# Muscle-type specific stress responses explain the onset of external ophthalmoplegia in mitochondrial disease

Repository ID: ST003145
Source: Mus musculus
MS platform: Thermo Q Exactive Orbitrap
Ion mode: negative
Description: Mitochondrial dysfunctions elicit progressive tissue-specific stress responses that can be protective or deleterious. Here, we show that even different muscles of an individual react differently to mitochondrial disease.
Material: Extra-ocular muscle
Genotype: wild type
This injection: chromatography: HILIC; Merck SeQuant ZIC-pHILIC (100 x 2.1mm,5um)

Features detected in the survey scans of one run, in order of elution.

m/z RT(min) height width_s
130.023 9.54 2.0e5 9
98.967 9.56 5.3e6 8
228.993 9.56 1.2e6 35
181.029 9.56 1.0e6 17
117.020 9.56 4.7e5 9
189.004 9.56 3.9e5 7
82.954 9.56 1.4e5 7
60.980 9.57 5.8e6 13
129.019 9.59 3.0e6 12
191.056 9.59 2.0e5 9
60.995 9.61 5.3e6 6
164.039 9.61 6.6e5 8
174.013 9.61 2.6e5 12
297.244 9.63 3.2e5 45
305.045 9.63 2.3e5 17
359.048 9.65 1.3e6 12
303.058 9.65 6.6e5 9
377.059 9.65 5.8e5 14
279.053 9.65 3.2e5 8
211.001 9.67 4.1e5 9
257.043 9.67 3.8e5 9
223.102 9.67 3.3e5 12
335.050 9.69 1.2e6 8
117.020 9.69 5.7e5 13
197.022 9.69 4.7e5 10
111.009 9.69 1.9e5 17
254.698 9.71 7.1e5 13
413.072 9.71 4.3e5 10
174.041 9.71 4.3e5 24
168.018 9.71 3.0e5 13
222.098 9.73 3.0e6 12
203.093 9.73 5.6e5 14
119.035 9.73 5.0e5 21
73.030 9.73 3.0e5 28
202.998 9.73 2.9e5 12
196.075 9.77 5.5e6 13
146.082 9.77 2.8e6 12
101.025 9.77 2.1e6 13
201.077 9.77 5.3e5 13
75.009 9.77 5.0e5 56
